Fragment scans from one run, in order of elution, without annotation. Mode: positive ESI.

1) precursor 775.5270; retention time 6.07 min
101.0732:37 110.1320:36 156.0739:29 156.1161:29 175.1198:29 177.0585:30 199.0886:40 217.1237:31 223.1607:31 261.2235:30 278.9960:32 299.2577:30 303.1397:30 314.1640:32 321.1715:35 368.7151:30 377.2024:32 382.0513:31 394.0484:29 396.7401:37 409.1850:29 415.2142:30 419.2123:35 437.1919:63 437.2661:29 535.2782:29 535.7244:29 570.7239:38 581.3051:29 593.2269:31 595.3542:29 661.2748:32 691.3689:33 696.4269:39 747.4289:29 775.5266:999

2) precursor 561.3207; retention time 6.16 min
84.0442:167 84.0834:158 98.0975:171 103.0566:156 120.0798:879 129.1017:787 132.0792:250 136.0749:999 137.0775:221 151.0833:206 159.0899:841 160.0921:206 170.0571:337 184.2070:167 185.1041:197 186.1259:188 198.2213:373 199.2202:184 213.1214:178 230.1327:344 241.0981:191 257.1722:258 258.1252:339 263.1392:164 266.1184:202 280.1413:162 283.1464:329 287.1419:175 292.1223:169 293.1134:191 329.1556:202 351.2580:289 353.7318:219 354.2235:177 357.2559:156 511.2251:162

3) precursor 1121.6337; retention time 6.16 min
84.0806:33 91.0546:33 129.1043:53 184.0723:30 186.1225:59 228.1277:36 230.1309:36 257.1595:42 258.1217:52 265.1203:42 293.1128:32 309.2510:29 311.1343:40 369.2649:41 379.9136:30 405.1942:31 406.1991:41 424.8075:30 425.3472:51 426.3500:56 483.2435:30 526.5352:30 532.3268:39 668.4923:83 669.4969:44 694.8701:33 698.2066:32 789.4916:32 807.4620:34 854.3223:31 965.4891:31 993.5500:33 1095.6539:35 1103.6245:49 1104.6099:52 1121.6366:999

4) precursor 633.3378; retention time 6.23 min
116.0688:40 167.0607:42 183.1484:105 211.1452:85 229.1556:69 230.1514:40 280.1442:999 281.1462:132 282.1466:35 308.1370:564 309.1407:134 310.1416:32 326.2056:130 327.2086:33 405.1956:65 515.2208:31 518.2654:37 545.1044:36

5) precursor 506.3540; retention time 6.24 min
86.0587:60 86.0975:60 87.0574:75 133.0638:110 140.0462:69 144.0642:111 154.9412:71 156.9890:78 163.1145:70 168.1025:63 195.0509:63 197.0659:72 204.0042:61 211.0597:62 218.0942:67 218.9904:76 239.1437:74 241.2152:67 256.2294:60 280.0960:60 285.0948:70 301.0356:61 310.7697:62 311.2008:61 328.0977:63 328.1266:66 365.0599:61 377.1868:73 399.9931:66 410.6659:70 422.1527:60 434.6678:73 488.3423:62 500.2747:71 504.3555:70 506.3549:999

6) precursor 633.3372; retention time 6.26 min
48.0655:75 116.0711:118 135.0830:83 170.1940:74 183.1479:164 183.1968:74 197.0718:74 211.1428:180 212.0777:73 224.0848:83 229.1509:174 260.1035:75 263.1403:76 280.1433:999 280.1992:70 281.1486:340 282.1524:85 282.2793:78 283.1382:71 289.2042:70 294.1197:81 308.1382:780 309.1401:151 326.2062:236 335.1563:104 340.2886:76 367.1556:83 369.0663:70 402.2784:73 407.1863:77 469.1464:75 469.2282:73 517.1312:85 576.2504:70 577.3340:85 605.3334:73

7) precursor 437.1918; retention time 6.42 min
108.0559:87 110.0743:88 124.0796:80 133.0579:81 135.0751:98 139.9993:83 153.1057:115 178.0173:77 182.0499:89 185.0715:80 191.0162:88 192.0009:84 192.1332:81 194.9871:92 195.1065:85 210.0791:84 210.9154:94 229.1510:80 235.1719:87 236.8422:80 245.1239:91 249.0953:81 251.0883:77 288.1371:87 290.1823:77 303.1120:95 313.1994:92 322.2375:91 341.6835:99 379.1158:89 386.8685:95 393.1808:114 394.2054:114 400.1934:92 435.1821:80 437.1898:999

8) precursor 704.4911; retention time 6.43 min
112.0911:119 116.0738:105 151.0882:95 162.1007:124 186.8442:116 197.0772:100 221.1254:103 223.1243:108 229.0638:111 238.1503:106 243.0742:124 284.7057:93 287.3481:93 288.1337:97 297.0553:114 314.1650:93 329.2116:105 332.7372:100 341.1729:109 357.1478:161 361.1738:97 371.1599:151 373.1483:98 384.4094:106 396.1899:119 421.1598:108 492.1278:108 557.7210:97 560.2823:119 572.0828:97 622.0143:103 643.2283:100 644.0131:140 693.7333:101 699.8408:106 704.4933:999

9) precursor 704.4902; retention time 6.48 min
116.0696:14 120.0848:14 123.0434:22 156.0144:16 164.9375:14 166.0754:15 182.0795:13 185.1414:14 225.1607:19 229.1013:16 235.0806:14 245.1054:14 256.1278:13 263.0678:13 294.8260:16 306.7708:14 326.1675:15 338.1728:15 344.2421:13 354.0884:18 370.2093:14 388.2267:16 427.7299:13 434.1339:14 437.2540:14 447.2864:14 450.3226:16 516.3709:14 540.2337:13 598.8032:18 616.3431:16 617.7701:14 653.2797:17 657.3708:17 667.2847:14 704.4906:999

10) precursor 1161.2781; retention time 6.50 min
397.0112:30 423.0377:167 423.1093:34 424.0376:52 425.0396:65 440.0649:958 441.0669:321 442.0603:135 450.0472:54 452.0410:40 468.0599:999 469.0636:450 470.0562:150 472.0626:33 478.0437:65 553.1505:71 581.1447:539 582.1443:193 583.1376:89 1161.2775:92

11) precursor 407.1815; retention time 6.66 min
80.9534:100 86.0607:120 88.1085:85 99.0824:128 105.0705:89 110.0737:95 132.0772:115 133.0669:116 134.0202:87 134.9676:97 154.9385:87 154.9659:95 161.0851:85 166.0626:112 175.1215:92 176.9820:107 196.9880:96 201.0851:102 202.8959:82 203.1310:105 215.0697:97 221.1167:96 229.0098:92 248.1115:89 249.1646:82 267.8773:89 276.0954:90 281.2052:83 309.1548:106 312.9394:83 318.1191:85 322.1307:85 333.2489:95 359.2463:105 382.1837:86 407.1808:999

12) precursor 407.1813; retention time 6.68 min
86.0993:118 115.9712:100 116.0654:79 121.1064:94 123.1118:104 129.1003:92 136.0807:104 141.1093:136 143.0950:103 143.9523:104 144.8217:86 148.9677:98 164.9247:81 165.1060:88 175.1489:86 176.1157:82 182.1734:79 184.0212:85 189.9957:97 191.1180:104 215.0377:83 215.0726:83 228.8534:86 240.1762:82 241.1975:97 273.1079:106 286.1237:97 306.0471:113 309.1587:81 315.1762:85 335.2185:91 342.2351:83 361.0608:91 366.1321:89 399.6637:98 407.1808:999

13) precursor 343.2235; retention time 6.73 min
47.0116:123 105.0327:103 109.0999:120 110.0685:132 129.0755:107 143.0831:96 151.1445:103 154.0917:116 158.0569:102 163.0767:112 167.0811:111 170.1112:138 171.1133:105 173.0838:125 175.1489:102 177.0707:141 179.0772:118 181.1018:96 192.1774:96 195.0792:161 203.1763:118 206.0909:121 209.0549:120 213.0834:100 217.1311:109 222.0310:156 231.0599:123 237.1791:105 249.0896:98 256.1088:103 275.0593:103 284.0992:96 298.3126:118 305.2131:100 341.2084:170 343.2207:999

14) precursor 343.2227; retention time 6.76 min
98.9855:146 105.0358:299 106.0855:221 108.0870:126 120.0803:129 135.1153:144 143.0308:117 147.1151:135 155.0798:133 155.1021:153 157.0664:171 157.1013:146 161.0018:124 174.0904:133 175.0753:133 178.0864:133 181.0991:157 185.1013:129 193.0989:155 195.0728:144 196.0573:122 198.8757:173 208.1219:137 215.1803:137 229.1572:137 230.1905:148 235.1081:193 236.1149:120 244.1616:151 274.1463:120 284.1610:197 296.2895:182 303.1711:124 319.0506:140 328.0045:137 343.2249:999

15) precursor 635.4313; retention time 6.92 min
84.0442:33 93.0705:27 123.1339:21 155.0303:21 156.9468:21 177.0507:24 197.0719:22 233.1345:22 249.1269:26 254.2069:28 293.2070:33 311.1030:21 311.2608:21 314.0268:22 314.2065:36 316.2075:21 322.2456:22 330.3053:22 339.0617:23 355.2395:24 357.2598:21 361.9678:24 364.9350:24 365.1337:82 365.2173:38 367.2169:22 400.2480:22 406.9809:22 444.0637:24 482.2654:20 497.1458:23 546.2519:21 595.3062:21 628.5435:21 633.4563:175 635.4337:999

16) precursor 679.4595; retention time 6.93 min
120.0630:64 123.0809:45 129.0687:51 145.0298:45 149.1036:52 166.0882:46 169.0085:46 246.2457:51 269.1541:53 284.0758:53 291.8166:46 334.1167:51 334.9747:56 336.2575:92 351.8701:49 353.2100:48 355.2175:45 364.9995:49 365.1306:80 371.1518:49 376.2806:50 379.2632:44 385.1661:48 397.2869:51 419.1812:46 445.8667:45 449.2266:54 473.1897:45 505.1242:55 521.2079:50 556.7595:49 595.3499:52 622.0319:48 676.5644:48 677.4747:46 679.4587:999

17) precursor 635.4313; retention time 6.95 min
85.0311:57 127.9960:58 154.0838:90 156.1808:50 171.1471:47 175.1173:67 207.1365:45 247.0812:54 258.9797:55 279.0726:48 280.0597:52 283.0214:48 292.0509:46 293.2045:46 307.9730:59 308.2033:50 309.1812:48 321.2332:47 326.1962:47 339.1897:67 343.2290:59 345.3050:47 348.0808:46 353.2062:48 355.2129:52 363.2471:46 364.1569:53 365.1306:92 366.1422:61 367.1620:51 377.2490:46 388.2462:58 440.2351:59 540.6958:49 633.4559:164 635.4313:999

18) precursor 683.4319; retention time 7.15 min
102.0605:43 110.0841:30 121.0232:39 133.0646:32 157.1037:30 189.0620:27 199.1420:27 224.9430:29 225.1069:29 229.1962:31 233.0673:27 233.1112:52 239.1176:30 244.8502:28 245.1147:29 255.0600:29 257.1523:36 262.0757:28 272.9271:27 284.1024:29 301.1369:35 302.1518:28 312.9849:30 327.1952:32 329.1790:52 330.1318:28 331.1743:36 340.1971:29 343.3169:31 349.1050:33 358.2259:28 384.2653:28 385.1971:29 622.0313:34 645.0093:35 683.4330:999

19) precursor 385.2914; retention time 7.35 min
102.0987:69 110.0716:85 114.0908:68 118.9180:58 119.0850:63 120.0783:69 125.9734:63 131.0318:73 133.0724:66 136.0876:78 151.1567:56 152.0525:62 163.0640:58 163.1097:107 167.0220:56 175.0858:56 187.0971:60 193.1458:62 264.1684:78 265.2453:74 269.0498:110 295.1879:61 300.0023:67 310.3217:56 320.1894:60 327.1771:74 327.2319:107 337.2122:60 339.2166:66 344.2274:77 345.2418:60 346.2479:74 349.2353:70 355.2377:60 359.2012:79 385.2917:999

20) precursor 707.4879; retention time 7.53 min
80.0545:35 89.0609:23 102.0705:27 133.0866:38 134.0961:20 165.0523:22 175.0410:25 228.0451:23 229.0879:21 242.8358:21 250.0060:19 256.1588:20 291.2277:21 295.2287:22 304.0437:24 315.9953:19 321.2365:24 327.2236:25 345.1978:20 350.2667:26 403.2759:20 408.2127:22 444.1473:23 450.2043:21 463.2967:19 465.0268:25 480.1504:20 497.2697:24 573.7149:19 595.2737:22 618.0655:21 619.9753:22 639.2470:23 682.3464:22 705.1938:19 707.4894:999

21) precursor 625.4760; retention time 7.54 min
327.2278:117 393.9697:47 413.9743:50 415.9732:39 455.9863:34 475.9921:52 477.9893:72 540.0043:152 541.0077:59 558.0154:59 622.0278:999 623.0303:529

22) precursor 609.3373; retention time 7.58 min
98.0956:15 165.0754:12 175.0911:16 176.1500:14 177.1261:22 184.1534:16 189.0107:15 206.0424:13 208.1133:13 209.9698:12 231.2170:12 262.0694:13 264.8506:14 270.1333:13 279.9966:16 283.2600:20 293.1969:13 299.1181:15 299.1869:20 305.2499:24 309.1359:13 311.2589:17 313.2128:32 321.2390:24 327.2304:84 328.2310:44 329.2365:25 343.2239:15 344.1832:13 367.1560:14 437.7822:15 452.8445:13 467.3748:20 557.7545:13 607.2723:13 609.3386:999

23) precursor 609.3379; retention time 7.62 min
126.0604:163 162.0730:137 169.1393:192 184.8822:196 199.1841:112 203.1593:112 216.9277:122 229.1455:141 236.8271:120 255.1236:131 261.7412:144 269.0432:120 279.1092:122 281.1885:112 293.1934:129 305.2465:163 307.1887:125 311.2538:150 314.1713:118 321.2316:167 323.1876:125 323.2340:122 325.2133:127 327.2273:302 328.2320:334 329.2381:144 332.9985:137 350.2463:118 366.1663:156 377.1989:135 421.6633:150 473.2242:122 573.0583:118 607.2529:125 607.3238:175 609.3387:999

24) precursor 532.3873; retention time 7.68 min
109.0957:47 148.0593:53 155.0847:46 156.9443:47 165.1724:59 170.9677:58 190.0505:57 221.1581:52 226.0684:56 229.1555:64 230.1512:55 231.1203:59 233.1281:66 257.0002:49 281.2385:52 283.7040:81 284.2332:48 295.1537:54 297.1103:60 321.2417:82 324.2712:54 331.2235:51 332.1515:61 343.2360:49 357.2448:52 364.1266:48 388.0504:52 404.8343:52 428.2152:60 432.4872:48 435.2197:60 480.7039:57 505.2314:48 526.2937:56 529.5546:58 532.3879:999

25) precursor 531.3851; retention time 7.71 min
91.0565:96 107.0849:127 128.0590:123 129.1003:86 136.0794:121 148.0786:90 155.0822:96 178.0068:98 185.0202:106 189.1008:90 211.1495:90 231.1747:84 232.0519:92 234.0517:115 237.1178:89 243.2170:84 249.0610:86 253.0388:103 291.1107:87 301.1463:96 319.9084:90 321.2414:164 325.2156:106 327.2223:96 338.2313:93 343.2227:149 345.2423:89 360.1172:90 361.1590:90 427.2984:90 431.1384:89 487.2107:114 489.2750:90 494.2692:89 528.9922:95 531.3832:999

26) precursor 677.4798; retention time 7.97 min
88.9614:39 106.9513:44 133.0904:34 175.1647:31 177.1169:31 217.1092:29 218.1355:27 235.1324:28 279.7039:29 298.8671:28 301.2291:30 305.2513:57 311.8537:26 314.2030:29 321.2413:45 325.2291:31 327.2265:35 328.3646:27 331.2742:26 333.1255:29 335.2185:27 343.2271:37 345.1130:26 349.2342:36 351.1397:27 351.2487:162 369.2155:25 373.2329:26 414.4048:29 517.6154:31 545.4949:33 592.4434:27 596.3203:26 609.7483:26 675.7632:30 677.4770:999

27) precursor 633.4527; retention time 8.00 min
123.0831:21 149.0623:19 183.1512:20 232.0943:20 258.1391:18 258.2158:20 285.2227:18 291.0293:21 301.1389:55 305.1401:18 305.2421:45 308.1894:19 313.0026:20 319.2616:20 321.2333:51 321.2742:20 325.2281:19 327.2239:63 329.2442:23 331.1946:20 337.1043:23 345.2503:22 351.2525:77 353.2607:19 355.2177:38 376.1880:21 386.7593:19 403.2281:22 464.7613:22 495.4055:24 496.3882:20 535.4442:20 589.4430:21 590.7609:25 631.4163:21 633.4529:999

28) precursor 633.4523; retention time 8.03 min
107.0870:107 147.0801:88 159.0982:86 208.0788:83 209.0577:86 229.1692:92 243.2540:89 244.1168:78 284.8099:92 301.1362:217 302.1406:83 303.2368:75 304.8693:81 305.2401:110 307.1912:118 307.2375:88 308.2264:113 310.2269:114 322.2413:75 326.2213:79 327.2238:114 335.1275:85 337.1778:86 339.1788:90 349.2374:85 351.2532:563 352.2507:186 353.2548:103 356.2349:88 359.1823:83 378.3357:95 380.3168:92 441.2617:95 454.1689:81 602.1592:90 633.4534:999

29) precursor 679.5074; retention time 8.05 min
305.2433:139 306.2467:32 349.2681:56 351.2501:999 352.2516:235 353.2591:32 677.4844:31

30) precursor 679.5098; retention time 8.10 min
305.2441:110 349.2339:35 349.2675:38 351.2500:999 352.2529:206 353.2618:66

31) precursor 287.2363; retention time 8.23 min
91.0504:110 105.0658:135 116.0702:96 123.1185:210 131.0845:164 133.1025:171 135.0800:284 137.0966:96 145.0991:159 147.1157:114 149.0976:136 151.1112:114 157.1032:147 159.1138:105 160.1201:142 161.0985:181 161.1292:107 166.0960:118 173.1333:115 175.1109:182 175.1427:145 185.1312:246 187.1516:147 188.1497:140 199.1499:111 201.1286:112 203.1440:118 214.1712:95 217.1557:114 227.1731:104 229.1920:110 231.1757:109 244.1782:132 269.2254:187 285.2215:329 287.2366:999

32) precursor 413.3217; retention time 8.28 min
86.1004:127 95.0872:143 107.0870:98 107.9692:158 119.0785:161 124.1063:94 136.0622:87 153.1428:149 163.1478:127 164.9299:103 167.9945:98 171.0172:92 184.0968:125 184.1345:141 207.1681:129 211.1553:92 221.1847:114 244.1821:87 257.1501:92 265.2584:89 290.2162:87 294.2223:92 308.1093:105 315.0316:94 319.2582:91 334.0623:89 341.3152:105 355.2228:96 361.3405:105 369.2043:87 409.1815:103 410.4651:247 411.2831:163 411.3193:91 411.4678:118 413.3227:999

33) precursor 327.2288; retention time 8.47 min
86.0588:108 93.0724:90 103.9771:68 107.0866:146 111.0759:72 114.0398:134 123.0831:102 123.1183:90 124.0818:68 125.0713:80 128.0634:97 130.0483:82 132.9980:74 133.0987:88 138.1427:77 150.0662:80 165.1263:84 169.0885:92 173.0924:66 177.0891:90 186.0056:68 189.1089:84 191.1838:69 192.1828:77 203.1535:74 205.0078:77 213.9022:82 226.2237:97 230.8905:74 259.1331:68 267.1748:102 281.0150:81 291.1444:85 308.2171:86 325.2137:162 327.2283:999

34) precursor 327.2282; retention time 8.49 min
95.0871:145 97.1018:63 105.0724:84 109.1011:172 111.0790:55 111.1292:73 113.0591:63 116.9836:61 117.0911:72 139.1069:56 145.1039:75 147.1187:60 157.1011:65 159.0805:56 163.1653:69 166.1726:62 184.1747:69 187.1839:64 189.0788:58 193.8811:62 197.0994:58 203.0937:55 210.0819:69 215.8865:101 219.2156:55 220.8682:64 225.1038:66 227.1513:56 266.2755:59 268.1731:58 271.1303:54 285.1519:62 286.2203:73 312.3415:54 325.2208:56 327.2281:999

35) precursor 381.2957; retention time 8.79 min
81.0715:476 95.0838:416 97.1026:708 107.0873:939 109.0998:458 111.0832:452 111.1170:410 114.0907:446 114.1290:428 118.9829:387 121.0989:505 125.1314:416 128.1084:363 147.1153:345 156.1633:363 161.0950:363 163.1493:690 167.0373:380 174.9901:380 184.1702:839 186.2291:392 189.0542:345 191.1838:345 199.1460:422 202.0727:387 209.2214:363 214.2523:684 216.2576:416 223.2415:351 254.2669:422 295.1569:404 296.1276:369 301.2875:375 303.3004:999 338.3401:945 379.2164:351

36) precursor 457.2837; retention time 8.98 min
89.1188:89 100.0741:78 107.0889:111 110.0986:85 137.1352:77 148.0639:84 155.0919:69 159.0731:72 177.1484:77 181.1096:78 186.1519:68 217.0299:75 230.1419:69 234.1730:82 250.1913:87 256.2319:124 269.1341:75 273.9326:89 279.1852:72 289.1000:188 317.1904:83 321.2426:68 325.2093:77 343.3166:69 345.1610:658 346.1587:105 346.2064:83 348.4291:83 353.1870:74 354.3423:72 401.2209:999 402.2222:109 403.1920:78 442.3265:77 455.3239:131 457.2818:118

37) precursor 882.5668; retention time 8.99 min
88.0748:81 116.0909:85 127.0329:83 144.0618:81 162.0747:787 162.0987:107 164.0026:104 164.0883:85 178.1790:83 209.1293:84 211.1676:110 222.1168:85 237.2283:78 251.0818:78 268.1079:77 302.7831:78 311.2575:154 313.2686:152 348.8633:90 351.2510:90 385.7314:83 404.8818:84 427.3266:81 473.1587:95 482.7712:83 526.9361:78 549.4863:999 549.5593:134 550.4885:704 551.4849:154 551.5555:80 571.4644:112 625.5056:117 738.4929:151 775.7767:84 878.1021:78

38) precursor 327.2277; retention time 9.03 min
77.0404:65 79.0581:124 93.0683:80 97.0979:68 101.0728:78 105.0683:90 109.0997:106 116.1059:78 123.1183:68 136.0573:61 161.1429:69 162.0222:69 165.9907:67 174.1006:87 186.8712:65 187.1104:93 192.1248:64 192.8639:63 197.1357:73 201.1525:67 203.1364:69 211.1059:63 227.1842:85 230.0876:72 247.2414:149 251.1700:91 256.8916:78 258.1036:78 263.0804:63 267.0902:63 267.2689:72 271.1663:72 284.2899:138 285.2909:72 325.2152:184 327.2288:999

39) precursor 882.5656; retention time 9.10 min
106.0670:134 144.0645:107 145.0728:95 162.0770:746 162.9101:132 164.0090:171 177.1749:107 211.1463:115 213.9748:103 233.1273:102 234.1244:103 237.1328:95 256.2370:93 313.2485:102 313.2722:181 314.2840:100 320.2565:115 334.0919:134 355.1960:124 366.1659:124 427.1541:97 483.0684:110 525.2262:115 544.2137:107 549.4857:999 549.8017:122 550.4888:533 551.4856:237 553.8688:107 557.4110:93 572.4821:100 578.0553:107 712.4905:114 739.7102:102 749.5984:112 774.3215:105

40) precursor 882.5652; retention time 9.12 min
84.0441:82 90.0633:72 95.0825:93 115.0374:68 120.9662:67 126.0553:80 139.1139:72 144.0760:68 162.0774:340 164.0098:138 164.0301:72 164.1086:68 168.0328:71 211.1000:65 237.2203:108 255.0914:71 262.8253:67 271.2284:72 287.0918:73 303.1256:66 311.0850:67 311.2528:97 313.2744:174 328.2488:75 373.0558:75 397.8729:66 473.1534:97 549.4843:999 550.4872:368 551.4932:88 558.0116:66 637.0870:82 643.0715:67 738.5024:180 739.3315:66 811.9425:77

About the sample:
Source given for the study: environmental samples
Acquired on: maXis
Preparation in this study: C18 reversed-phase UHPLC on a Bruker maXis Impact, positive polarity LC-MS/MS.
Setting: cave
Material: bacterial isolate
Data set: Cave Bacteria Metabolic Profiling
Tags: Cave Bacteria
Accession: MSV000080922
